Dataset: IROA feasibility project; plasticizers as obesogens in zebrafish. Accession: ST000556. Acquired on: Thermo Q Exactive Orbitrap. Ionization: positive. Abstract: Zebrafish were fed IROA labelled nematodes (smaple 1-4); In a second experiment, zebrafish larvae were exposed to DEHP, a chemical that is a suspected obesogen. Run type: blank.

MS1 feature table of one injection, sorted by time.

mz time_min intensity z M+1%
73.045 14.82 1.8e4 - -
299.060 14.82 1.7e4 - -
303.253 14.83 6.2e4 1 21
285.242 14.83 3.3e4 - -
191.070 14.83 2.2e4 - -
207.031 14.83 1.8e4 - -
429.088 14.83 1.8e4 - -
502.088 14.83 1.7e4 - -
85.076 14.83 7.2e4 - -
119.086 14.83 1.6e4 - -
227.200 14.84 5.6e4 1 12
71.085 14.84 2.6e4 - -
209.190 14.84 2.4e4 - -
81.521 14.85 6.2e4 - -
85.101 14.86 3.4e4 - -
71.085 14.86 2.8e4 - -
169.195 14.86 2.8e4 - -
195.122 14.86 1.9e4 - -
452.356 14.86 1.8e4 - -
210.221 14.87 4.5e4 - -
90.507 14.87 4.2e4 - -
527.434 14.87 2.0e4 - -
856.207 14.87 1.9e4 - -
83.041 14.88 3.4e4 - -
83.056 14.88 2.1e4 - -
759.568 14.88 7.4e4 - -
785.584 14.88 7.1e4 - -
851.252 14.88 4.2e4 1 80
663.453 14.88 2.2e4 1 47
344.226 14.88 1.8e4 - -
88.076 14.89 1.2e5 - -
850.252 14.89 4.9e4 - -
238.199 14.90 8.8e4 - -
239.201 14.90 3.0e4 - -
329.210 14.90 3.9e4 - -
405.262 14.90 2.7e4 1 25
445.253 14.90 2.2e4 - -
344.314 14.90 2.2e4 - -
312.257 14.90 2.0e4 - -
83.056 14.91 2.8e4 - -
85.076 14.92 1.1e5 - -
287.221 14.92 1.7e4 - -
434.465 14.93 2.8e4 - -
89.060 14.94 1.9e4 - -
292.283 14.94 1.1e5 1 23
84.058 14.94 4.8e4 - -
235.168 14.94 2.9e4 - -
81.520 14.95 6.0e4 - -
239.236 14.95 2.5e4 - -
408.330 14.95 1.8e4 - -
151.096 14.96 5.9e4 - -
90.507 14.96 3.5e4 - -
141.091 14.96 3.2e4 - -
321.239 14.96 2.8e4 - -
454.278 14.96 1.6e4 - -
299.257 14.97 1.2e5 1 18
433.991 14.97 2.9e4 - -
71.085 14.97 2.5e4 - -
339.289 14.98 2.2e4 - -
83.081 14.98 3.4e4 - -
794.604 14.99 2.5e4 - -
367.188 14.99 1.9e4 - -
261.183 15.00 7.7e4 1 20
88.076 15.00 1.2e5 - -
80.948 15.00 7.2e4 - -
84.058 15.00 4.7e4 - -
85.076 15.02 7.5e4 - -
81.520 15.03 5.3e4 - -
84.058 15.03 4.3e4 - -
309.203 15.04 4.7e4 1 19
304.248 15.04 4.1e4 1 27
287.221 15.04 3.4e4 - -
242.248 15.04 1.9e4 - -
84.057 15.05 4.4e4 - -
218.072 15.05 2.1e4 - -
403.231 15.05 1.1e5 1 25
85.076 15.05 7.2e4 - -
425.216 15.05 4.6e4 1 19
90.507 15.06 3.6e4 - -
81.520 15.06 5.4e4 - -
434.481 15.06 2.3e4 - -
289.273 15.07 1.2e5 1 20
311.255 15.07 1.2e5 1 20
253.252 15.07 2.0e4 - -
306.299 15.07 9.0e4 1 21
301.215 15.07 6.0e4 1 27
107.070 15.08 4.8e4 - -
84.058 15.08 4.3e4 - -
81.520 15.09 4.2e4 - -
299.256 15.09 9.5e4 1 19
321.239 15.09 2.2e4 - -
213.160 15.09 1.9e4 - -
255.232 15.10 4.6e4 - -
526.430 15.10 1.7e4 1 23
269.190 15.10 2.8e4 1 32
71.085 15.10 2.6e4 - -
268.081 15.10 1.7e4 - -
81.520 15.11 5.0e4 - -
90.507 15.11 3.1e4 - -
85.076 15.12 7.3e4 - -
